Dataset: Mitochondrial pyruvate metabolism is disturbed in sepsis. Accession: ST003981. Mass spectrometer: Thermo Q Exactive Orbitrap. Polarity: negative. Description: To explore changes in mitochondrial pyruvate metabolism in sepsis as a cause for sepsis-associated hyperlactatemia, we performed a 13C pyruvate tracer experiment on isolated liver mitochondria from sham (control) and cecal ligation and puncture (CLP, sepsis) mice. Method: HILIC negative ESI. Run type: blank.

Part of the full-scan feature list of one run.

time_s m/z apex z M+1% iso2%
1241 286.238 6.3e6 - - -
1241 227.128 4.5e6 - - -
1242 115.921 1.5e7 - - -
1242 202.108 3.8e6 - - -
1242 114.101 1.9e6 - - -
1244 274.202 1.6e6 - - -
1245 227.092 1.4e6 - - -
1247 187.061 3.6e6 - - -
1251 158.090 9.1e6 1 4 -
1251 243.123 2.8e6 1 14 -
1253 209.166 7.8e6 - - -
1256 386.253 4.6e6 1 21 -
1256 246.134 3.0e6 1 13 -
1256 367.160 2.2e6 - - -
1256 384.238 1.7e6 - - -
1258 370.258 1.4e6 - - -
1259 143.071 1.1e7 1 8 -
1259 245.139 2.2e6 - - -
1260 269.113 3.9e6 - - -
1260 239.092 1.3e6 - - -
1260 222.113 2.7e6 1 18 -
1265 215.092 3.1e6 - - -
1265 260.149 1.9e6 - - -
1265 211.061 1.8e6 - - -
1270 244.118 8.4e6 - - -
1272 316.175 1.3e6 - - -
1272 215.111 1.2e6 - - -
1272 103.040 1.2e7 - - -
1272 113.024 3.3e6 - - -
1272 130.087 1.8e6 - - -
1272 172.106 1.8e6 - - -
1273 489.318 1.4e6 - - -
1273 173.082 1.5e7 - - -
1273 265.130 1.7e6 - - -
1276 214.108 1.2e7 - - -
1276 174.077 4.5e6 - - -
1276 274.165 4.4e6 - - -
1276 327.264 3.3e6 - - -
1276 402.249 1.6e6 - - -
1276 174.085 1.3e6 - - -
1278 457.291 1.3e6 - - -
1280 298.128 3.6e6 1 16 -
1280 330.191 3.2e6 - - -
1283 441.296 4.2e6 1 26 -
1283 422.202 3.4e6 1 15 -
1284 192.139 2.3e6 - - -
1284 425.301 1.9e6 1 26 -
1285 200.129 1.3e7 1 11 -
1285 128.108 1.1e7 1 8 -
1286 289.184 4.8e6 - - -
1286 216.124 6.3e6 1 11 -
1286 280.154 5.6e6 1 17 -
1286 114.092 3.0e6 - - -
1287 283.092 1.8e6 - - -
1290 242.103 3.0e6 - - -
1290 230.139 7.4e6 - - -
1290 250.119 2.3e6 - - -
1290 237.076 1.4e6 - - -
1293 298.237 2.2e6 - - -
1295 236.092 1.8e6 - - -
1298 194.118 4.0e6 - - -
1298 270.097 1.1e6 - - -
1299 228.087 2.5e6 - - -
1299 325.248 1.6e6 - - -
1301 240.069 2.1e6 - - -
1302 272.186 1.2e7 1 15 -
1302 142.087 1.0e7 - - -
1302 284.222 8.9e6 - - -
1302 209.118 4.3e6 1 12 -
1302 211.097 1.7e6 - - -
1305 301.256 1.6e7 1 7 -
1312 285.225 1.6e6 - - -
1313 227.176 2.7e6 - - -
1313 273.181 1.2e6 - - -
1314 125.061 1.0e7 - - -
1314 199.097 5.0e6 - - -
1314 201.124 4.6e6 - - -
1314 154.124 2.9e6 - - -
1315 168.139 1.1e7 - - -
1315 89.024 8.5e6 - - -
1315 174.113 3.6e6 - - -
1315 194.082 1.7e6 - - -
1316 169.143 1.2e6 - - -
1316 173.118 1.2e6 - - -
1316 186.085 1.1e6 - - -
1319 268.118 1.6e7 - - -
1320 224.129 1.7e7 1 13 -
1320 185.082 1.1e7 - - -
1320 198.113 9.9e6 1 11 -
1320 269.121 2.3e6 - - -
1320 290.123 1.5e6 - - -
1321 337.284 1.9e6 - - -
1323 329.243 1.2e6 - - -
1326 255.134 4.4e6 - - -
1326 257.150 1.4e6 - - -
1327 239.103 1.4e6 - - -
1328 226.108 8.2e6 - - -
1328 214.128 1.3e6 - - -
1328 155.108 2.5e6 - - -
1329 314.269 2.9e6 - - -
1330 237.160 2.8e6 - - -
1331 271.165 2.3e6 - - -
1331 259.118 1.7e6 - - -
1331 209.166 1.4e7 1 13 -
1331 168.989 1.2e7 - - -
1331 153.056 5.1e6 - - -
1331 257.186 1.6e6 - - -
1332 212.979 6.8e6 - - -
1333 213.124 1.0e7 - - -
1333 213.078 2.0e6 - - -
1334 283.165 2.4e6 - - -
1335 254.085 4.5e6 - - -
1335 243.142 3.9e6 - - -
1336 327.264 4.0e6 - - -
1336 255.171 2.1e6 - - -
1336 236.979 1.8e6 - - -
1338 169.017 1.2e6 - - -
1339 209.129 2.2e6 - - -
1339 210.066 1.4e6 - - -
1339 283.118 7.7e6 1 15 -
1339 208.134 7.0e6 1 17 -
1339 129.092 6.7e6 - - -
1339 198.150 4.5e6 - - -
1339 212.137 4.2e6 - - -
1339 178.087 4.1e6 - - -
1339 246.134 3.1e6 - - -
1339 142.095 2.9e6 - - -
1339 230.176 2.4e6 - - -
1339 185.118 2.4e6 - - -
1339 312.144 2.3e6 - - -
1339 299.160 1.7e6 - - -
1339 192.066 1.3e6 - - -
1340 201.077 1.2e7 - - -
1340 266.139 1.2e7 - - -
1340 185.129 3.3e6 - - -
1340 168.067 2.4e6 - - -
1340 197.082 1.6e6 - - -
1341 267.142 1.6e6 - - -
1342 296.185 8.3e6 1 18 -
1342 264.123 3.6e6 1 17 -
1342 314.123 1.5e6 - - -
1342 282.243 1.2e6 - - -
1343 182.082 3.5e6 - - -
1343 357.209 1.7e6 - - -
1343 212.093 1.6e6 - - -
1344 258.097 1.7e6 - - -
1344 356.206 8.8e6 - - -
1344 278.115 3.0e6 - - -
1345 202.080 1.2e6 - - -
1346 256.118 9.8e6 1 12 -
1346 239.140 2.4e6 - - -
1346 471.307 1.9e6 - - -
1347 310.237 1.3e6 - - -
1347 302.160 4.8e6 - - -
1348 270.080 2.5e6 - - -
1349 237.124 4.3e6 - - -
1349 238.072 1.4e6 - - -
1350 353.243 1.2e6 - - -
1351 271.056 4.1e6 - - -
1351 241.192 1.6e6 - - -
1351 153.092 1.1e6 - - -
1352 223.145 1.6e7 - - -
1352 154.087 1.1e7 - - -
1352 188.093 1.0e7 - - -
1352 113.024 3.4e6 - - -
1352 149.061 2.8e6 - - -
1352 262.180 2.5e6 - - -
1353 431.239 2.6e6 - - -
1353 398.166 1.9e6 - - -
1353 213.078 2.2e6 - - -
1353 187.134 1.4e6 - - -
1353 248.165 1.3e6 - - -
1354 270.243 2.2e7 1 18 -
1355 285.181 9.2e6 1 15 -
1355 487.302 1.6e6 - - -
1355 224.148 2.0e6 - - -
1356 183.102 2.0e7 1 10 -
1356 139.113 4.1e6 - - -
1356 301.212 3.6e6 1 17 -
1356 127.113 1.5e6 - - -
1357 85.030 6.9e6 - - -
1357 115.076 7.1e6 - - -
1357 285.153 1.6e6 - - -
1358 501.281 3.2e6 1 27 -
1358 544.324 2.0e6 1 28 -
1358 468.209 1.6e6 - - -
1359 482.287 1.3e6 - - -
1359 284.186 1.5e7 1 16 -
1359 113.061 1.2e7 - - -
1359 215.148 1.1e7 1 5 -
1359 73.030 9.7e6 - - -
1359 209.105 3.6e6 - - -
1360 238.144 1.5e7 1 15 -
1360 284.149 1.1e7 - - -
1360 517.277 3.1e6 1 27 -
1360 271.154 2.9e6 - - -
1360 513.282 1.8e6 - - -
1360 557.345 1.6e6 - - -
1360 330.154 3.2e6 - - -
1361 293.222 1.4e6 - - -
1361 229.107 1.5e6 - - -
1362 228.117 1.4e6 - - -
1362 212.123 1.2e6 - - -
1362 212.136 3.1e6 - - -
1364 254.103 6.5e6 1 13 -
1364 212.136 2.7e6 - - -
1364 383.217 1.6e6 - - -
1365 487.266 3.1e6 - - -
1365 228.129 1.4e6 - - -
1365 220.134 3.0e6 - - -
1366 170.119 1.1e7 1 10 -
1366 438.198 3.0e6 - - -
1366 441.296 2.9e6 - - -
1366 471.271 5.3e6 1 24 -
1366 271.137 4.2e6 - - -
1366 483.271 3.1e6 1 30 -
1366 468.279 1.7e6 - - -
1366 523.302 1.2e6 - - -
1367 184.134 2.2e6 - - -
1367 213.078 1.9e6 - - -
1367 214.133 1.9e6 - - -
1367 228.129 1.7e6 - - -
1367 495.307 1.2e6 - - -
1368 483.307 2.3e6 - - -
1368 514.313 2.1e6 - - -
1368 156.139 9.9e6 - - -
1368 441.260 6.2e6 1 27 -
1368 226.138 5.7e6 - - -
1368 493.328 4.4e6 1 35 -
1368 527.334 3.4e6 1 31 -
1368 498.318 3.2e6 - - -
1368 436.281 2.7e6 1 33 -
1368 401.228 2.5e6 - - -
1368 382.222 1.9e6 - - -
1368 294.131 1.8e6 - - -
1368 536.334 1.4e6 - - -
1369 169.087 2.1e7 - - -
1369 425.264 1.3e7 1 30 -
1369 455.275 9.7e6 - - -
1369 422.202 9.3e6 1 16 -
1369 511.339 5.8e6 1 32 -
1369 499.302 2.8e6 1 37 -
1369 541.313 2.1e6 - - -
1369 457.291 1.7e6 - - -
1369 557.308 1.5e6 - - -
1369 288.144 1.5e6 - - -
1369 467.276 6.1e6 - - -
1369 457.255 3.7e6 1 28 -
1369 509.323 3.1e6 - - -
1369 485.286 1.8e6 - - -
1370 213.078 1.7e6 - - -
1370 511.302 1.2e6 - - -
1370 515.297 1.2e6 - - -
1370 125.097 4.4e6 - - -
1370 170.090 2.2e6 - - -
1370 374.180 1.4e6 - - -
1370 173.118 1.4e6 - - -
1370 229.121 1.3e6 - - -
1371 456.279 2.6e6 - - -
1371 437.222 2.4e6 - - -
1371 328.248 1.8e6 - - -
1371 452.276 1.7e6 - - -
1371 451.280 1.2e6 - - -
1372 226.135 2.5e6 - - -
1372 469.291 9.9e6 - - -
1372 226.138 9.0e6 - - -
1372 497.323 2.7e6 - - -
1373 461.262 2.2e6 - - -
1373 396.238 2.9e6 - - -
1373 555.329 2.3e6 - - -
1373 126.092 1.3e6 - - -
1374 512.334 2.5e6 1 36 -
1374 550.350 2.5e6 - - -
1374 179.108 2.0e6 - - -
1374 481.291 1.1e7 1 25 -
1374 525.354 8.7e6 1 32 -
1374 415.244 2.8e6 - - -
1374 299.185 2.0e6 - - -
1374 252.087 1.5e6 - - -
1375 200.129 1.1e7 - - -
1375 227.142 7.2e6 - - -
1375 241.108 4.0e6 - - -
1375 195.102 1.7e6 - - -
1375 385.269 1.3e6 - - -
1375 537.318 1.3e6 - - -
1375 427.280 1.2e6 - - -
1376 475.278 4.0e6 1 25 -
1376 308.146 3.6e6 - - -
1376 450.296 3.4e6 1 32 -
1376 566.418 2.6e6 1 36 -
1376 470.295 2.6e6 - - -
1376 97.030 2.2e6 - - -
1376 581.437 2.0e6 - - -
1376 468.344 1.7e6 - - -
1376 510.391 1.7e6 - - -
1376 226.150 9.8e6 1 13 97
1376 455.312 7.4e6 - - -
1376 322.131 2.6e6 - - -
1377 388.196 3.5e6 - - -
1377 438.215 1.7e6 - - -
1377 481.328 1.6e6 - - -
1377 566.454 1.5e6 - - -
1377 582.413 1.4e6 - - -
1377 580.433 6.5e6 - - -
1377 437.222 4.1e6 1 19 -
1377 213.078 2.1e6 - - -
1377 226.180 2.0e6 - - -
1377 266.102 1.5e6 - - -
1377 495.343 1.2e6 - - -
1377 441.333 1.2e6 - - -
1378 226.151 9.1e6 - - -
1378 226.153 3.2e6 - - -
1378 465.297 3.1e6 1 30 -
1378 507.344 1.2e7 1 32 -
1378 450.234 1.6e6 - - -
1378 201.132 1.3e6 - - -
1379 513.318 2.8e6 - - -
1379 469.328 1.6e6 - - -
1379 522.355 1.3e6 - - -
1380 354.282 9.3e6 - - -
1380 439.317 1.6e6 - - -
1381 226.140 1.2e7 - - -
1381 254.131 1.3e6 - - -
1381 271.165 2.6e6 - - -
1381 456.315 2.0e6 - - -
1382 286.128 9.2e6 1 16 -
1382 525.318 2.1e6 - - -
1382 215.092 1.7e6 - - -
1382 355.286 1.1e6 - - -
1383 172.134 4.8e6 - - -
1383 165.056 4.5e6 - - -
1384 244.118 1.6e7 1 11 -
1384 509.287 6.3e6 1 29 -
1384 323.196 1.7e6 - - -
1385 142.124 1.1e7 - - -
1385 225.100 5.4e6 1 17 -
1385 553.349 1.4e6 - - -
1385 354.063 1.5e6 - - -
1386 213.078 2.1e6 - - -
1386 201.113 1.1e7 1 12 -
1386 254.146 1.5e6 - - -
1387 170.985 1.1e6 - - -
1388 244.985 8.8e6 - - -
1388 325.175 4.6e6 1 17 -
1388 180.989 3.7e6 - - -
1388 314.160 5.5e6 1 18 -
1389 539.334 3.8e6 - - -
1389 509.359 1.2e6 - - -
1390 316.139 1.3e6 - - -
1390 315.118 4.7e6 1 16 -
1390 540.338 1.4e6 - - -
1392 256.118 8.7e6 - - -
1392 437.222 2.4e6 - - -
1392 140.080 1.2e6 - - -
1392 225.160 1.2e6 - - -
1392 523.339 5.2e6 1 33 -
1392 337.248 1.7e6 - - -
1393 298.165 6.9e6 1 20 -
1393 180.103 1.3e7 1 10 -
1393 300.144 6.5e6 1 16 -
1393 521.323 5.2e6 1 28 -
1393 372.201 3.6e6 - - -
1393 213.078 2.0e6 - - -
1393 255.171 1.4e6 - - -
1394 224.092 7.7e6 1 12 -
1394 297.181 2.5e6 - - -
1395 314.196 1.5e7 1 17 -
1395 241.155 1.8e6 - - -
1395 100.077 1.3e6 - - -
1396 327.191 2.5e6 - - -
1396 183.077 1.1e6 - - -
1397 185.118 4.4e6 - - -
1397 308.149 1.1e6 - - -
1398 380.298 1.3e6 - - -
1398 258.170 6.8e6 1 14 -
1398 282.206 4.9e6 - - -
1398 280.118 1.2e6 - - -
1399 139.076 1.5e7 - - -
1399 198.113 8.7e6 1 11 -
1399 214.181 5.1e6 1 14 -
1399 137.061 3.5e6 - - -
1399 206.155 1.2e6 - - -
1400 251.116 1.2e7 1 12 -
1400 329.207 2.6e6 - - -
1400 213.078 2.1e6 - - -
1400 283.238 1.7e6 - - -
1400 343.258 1.1e7 1 18 -
1400 379.295 5.1e6 - - -
1400 198.088 4.8e6 - - -
1400 297.189 3.2e6 - - -
1400 179.071 1.4e6 - - -
1401 206.118 1.4e7 1 12 -
1401 289.184 4.7e6 - - -
1401 86.061 2.3e6 - - -
1401 168.103 2.2e6 - - -
1401 359.253 1.2e6 - - -
1401 299.196 1.5e6 - - -
1402 221.129 1.9e6 - - -
1402 166.051 1.5e6 - - -
1402 309.181 1.3e6 - - -
